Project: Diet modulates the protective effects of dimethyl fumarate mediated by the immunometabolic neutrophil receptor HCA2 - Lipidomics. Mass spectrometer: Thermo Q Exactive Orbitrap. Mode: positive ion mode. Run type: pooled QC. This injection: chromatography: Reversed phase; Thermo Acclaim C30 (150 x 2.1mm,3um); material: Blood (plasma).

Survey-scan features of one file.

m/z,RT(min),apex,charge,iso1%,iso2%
593.1578,4.27,1.2e5,-,-,-
971.5849,4.27,1.1e5,-,-,-
585.2710,4.29,3.7e5,1,38,9
389.9737,4.29,3.5e5,1,15,-
508.3769,4.29,2.7e5,1,26,-
465.3182,4.29,1.6e5,1,25,-
664.4556,4.32,1.6e5,1,34,-
732.4817,4.32,1.5e5,1,54,-
560.3691,4.38,1.1e6,1,29,6
501.2957,4.38,2.4e5,1,26,-
532.3743,4.38,2.3e5,1,25,68
520.3764,4.38,1.6e5,1,29,-
510.3926,4.41,1.9e6,1,28,5
489.3132,4.41,1.6e6,1,32,5
511.2953,4.41,1.0e6,1,31,6
896.6153,4.41,8.9e5,1,57,16
874.6334,4.41,3.3e5,1,49,-
920.6896,4.41,1.3e5,1,50,-
809.6028,4.41,1.2e5,1,81,34
433.2502,4.41,1.2e5,1,27,-
793.6287,4.43,4.8e6,1,50,15
771.6467,4.43,2.9e6,1,47,14
710.1988,4.43,3.6e5,1,59,38
876.6656,4.43,1.7e5,1,55,20
536.4084,4.43,1.3e5,1,31,-
466.4108,4.45,1.2e5,1,28,-
678.4726,4.48,1.2e6,1,38,10
832.6378,4.48,3.4e5,1,48,15
700.4551,4.48,1.3e5,1,38,-
788.6128,4.51,3.8e5,1,47,-
744.5874,4.56,4.4e5,1,45,11
568.1946,4.56,1.8e5,1,47,34
700.5613,4.59,4.4e5,1,40,9
503.3311,4.59,1.5e5,1,27,-
971.5695,4.67,5.3e5,1,61,27
656.5344,4.67,4.1e5,1,41,-
955.5958,4.69,1.4e6,1,62,22
546.3556,4.69,1.1e6,1,27,-
950.6415,4.69,1.1e6,1,61,19
612.5074,4.69,3.9e5,1,35,-
455.3362,4.69,3.3e5,1,25,-
487.2816,4.69,2.5e5,1,27,-
727.5049,4.69,1.6e5,-,-,-
704.4895,4.69,1.1e5,1,41,-
457.9614,4.73,2.1e5,1,16,-
339.1553,4.73,2.0e5,1,19,-
518.3243,4.73,1.8e5,1,32,-
484.3806,4.73,1.3e5,1,34,-
780.5554,4.73,1.2e5,1,43,-
1029.6809,4.73,1.2e5,1,62,-
568.4801,4.75,3.3e5,1,35,-
284.2954,4.75,2.4e5,-,-,-
790.5626,4.75,1.7e5,1,46,-
574.3856,4.81,1.9e6,1,33,6
641.4645,4.81,4.5e5,1,37,8
600.4014,4.81,4.2e5,1,33,-
515.3120,4.81,2.8e5,1,33,-
507.3668,4.81,1.6e5,1,30,-
642.3734,4.81,1.2e5,1,36,-
525.9491,4.81,1.2e5,-,-,-
622.4452,4.83,3.0e6,1,35,7
578.4189,4.83,1.1e6,1,34,7
702.2150,4.83,1.1e6,1,70,47
644.4274,4.83,1.0e6,1,40,6
413.2665,4.83,7.1e5,1,26,-
619.4822,4.83,5.5e5,1,42,9
379.2821,4.83,4.4e5,1,20,-
524.4528,4.83,2.9e5,1,28,-
534.3929,4.83,1.2e5,1,38,-
645.4976,4.91,3.0e5,1,36,9
480.4264,4.91,2.1e5,1,27,-
412.3211,4.94,2.2e5,1,26,-
409.2716,4.94,1.9e5,-,-,-
371.3156,4.94,1.8e5,1,28,-
763.6074,4.94,1.7e5,-,-,-
788.5463,4.94,1.3e5,1,54,-
436.3403,4.94,1.3e5,-,-,-
393.2976,4.96,3.3e6,1,23,3
1316.7348,4.96,1.2e5,1,71,24
604.4346,4.99,3.3e5,1,35,-
1027.5935,4.99,1.9e5,1,65,28
381.2977,4.99,1.4e5,-,-,-
473.3187,5.01,9.9e5,1,32,5
552.3106,5.01,5.3e5,1,35,-
1011.6186,5.01,5.0e5,1,62,20
1006.6645,5.01,4.9e5,1,64,23
495.3006,5.01,4.6e5,1,34,-
999.5796,5.01,4.3e5,1,63,27
368.4254,5.01,3.6e5,1,28,-
878.2697,5.01,3.0e5,1,49,16
715.2471,5.01,2.8e5,1,34,-
1067.5671,5.01,2.2e5,1,56,-
511.3767,5.01,2.1e5,1,33,-
856.2884,5.01,1.4e5,1,50,-
1135.5555,5.01,1.3e5,1,61,-
518.3766,5.01,1.2e5,-,-,-
946.2572,5.01,1.2e5,1,46,-
511.2839,5.03,6.4e5,1,33,-
647.2593,5.03,5.6e5,1,35,7
579.2715,5.03,5.4e5,1,33,-
369.3519,5.03,2.5e5,1,29,-
783.2350,5.03,2.0e5,1,20,-
851.2226,5.03,1.6e5,1,36,-
661.2750,5.03,1.3e5,1,27,-
484.3800,5.09,1.4e5,-,-,-
948.7208,5.22,1.9e5,1,44,-
980.3840,5.22,1.3e5,-,-,-
633.4973,5.22,1.2e5,1,37,-
939.5968,5.24,2.7e6,1,59,21
955.5706,5.24,2.6e6,1,61,26
934.6421,5.24,2.5e6,1,64,19
426.3366,5.24,2.4e5,1,31,-
904.6943,5.26,3.1e5,1,50,14
969.3772,5.26,1.2e5,-,-,-
642.2108,5.28,3.5e5,1,57,37
980.1326,5.28,1.3e5,-,-,-
925.0998,5.28,1.2e5,-,-,-
936.3574,5.28,1.2e5,-,-,-
592.4339,5.28,1.2e5,1,38,-
860.6679,5.31,4.4e5,1,51,13
693.3857,5.33,2.5e6,1,45,11
991.1391,5.33,1.4e5,-,-,-
566.4184,5.36,2.4e5,1,35,-
816.6417,5.38,6.0e5,1,48,14
564.4391,5.38,2.4e5,1,33,-
1242.8043,5.38,1.5e5,1,62,25
1247.7584,5.38,1.5e5,1,90,31
560.4054,5.38,1.3e5,1,26,-
958.3708,5.38,1.2e5,-,-,-
538.4235,5.40,7.7e5,1,34,6
424.3209,5.40,2.0e5,1,30,-
980.6374,5.40,1.4e5,-,-,-
1013.9086,5.40,1.3e5,2,76,-
947.1129,5.40,1.3e5,-,-,-
1002.9018,5.43,1.4e5,2,86,-
969.1261,5.43,1.4e5,2,101,-
947.3643,5.43,1.2e5,-,-,-
772.6158,5.45,6.3e5,1,48,12
958.1194,5.45,1.3e5,-,-,-
992.3974,5.48,1.5e5,-,-,-
1025.1663,5.48,1.2e5,-,-,-
981.1399,5.50,2.0e5,-,-,-
948.1204,5.50,1.6e5,-,-,-
1003.1534,5.50,1.5e5,-,-,-
991.6432,5.50,1.4e5,2,124,-
925.6036,5.50,1.2e5,-,-,-
946.8617,5.50,1.2e5,-,-,-
968.8751,5.50,1.1e5,-,-,-
728.5896,5.52,7.7e5,1,41,10
980.8886,5.52,1.8e5,2,79,-
552.1973,5.52,1.7e5,1,43,32
969.8820,5.52,1.7e5,2,80,-
925.8558,5.52,1.4e5,-,-,-
936.1062,5.52,1.4e5,2,97,-
991.3907,5.52,1.1e5,2,144,-
776.2339,5.54,5.8e5,1,69,57
970.1336,5.57,2.0e5,-,-,-
947.6169,5.57,1.6e5,-,-,-
684.5633,5.59,7.1e5,1,38,10
612.1640,5.59,1.2e5,1,56,40
958.8753,5.61,1.8e5,2,67,-
936.8630,5.61,1.6e5,2,61,-
959.1268,5.64,1.7e5,-,-,-
947.8689,5.64,1.6e5,2,71,-
651.3847,5.67,2.3e5,1,41,-
624.4478,5.67,1.3e5,1,42,-
640.5366,5.69,5.6e5,1,38,7
774.5654,5.69,1.6e5,1,49,-
986.9813,5.69,1.2e5,-,-,-
441.2975,5.71,7.3e5,-,-,-
937.1140,5.71,1.5e5,-,-,-
926.1081,5.71,1.2e5,2,58,-
647.5127,5.74,2.6e6,1,39,8
782.4975,5.74,1.0e6,1,51,14
755.5607,5.74,9.6e5,1,47,14
760.5160,5.74,8.2e5,1,42,15
480.2777,5.74,4.0e5,1,32,-
850.4850,5.74,3.4e5,1,50,17
498.2883,5.74,2.9e5,1,25,-
738.5340,5.74,2.8e5,1,51,-
918.4729,5.74,2.7e5,1,53,-
462.2671,5.74,1.3e5,-,-,-
737.4821,5.74,1.3e5,1,40,-
986.4601,5.74,1.3e5,-,-,-
988.6542,5.77,1.8e5,1,54,-
914.8495,5.77,1.3e5,-,-,-
650.4758,5.79,5.1e6,1,38,8
672.4577,5.79,2.4e6,1,37,7
669.4945,5.79,1.9e6,1,39,8
596.5096,5.79,4.2e5,1,35,-
798.5636,5.79,3.0e5,-,-,-
776.5799,5.79,2.8e5,1,47,-
419.3153,5.79,2.0e5,1,31,-
651.4025,5.79,1.6e5,-,-,-
740.4453,5.79,1.5e5,1,35,-
806.5711,5.79,1.4e5,1,44,-
820.5471,5.79,1.3e5,1,53,-
780.5530,5.79,1.3e5,1,44,-
915.1015,5.79,1.3e5,-,-,-
796.5502,5.79,1.2e5,1,51,-
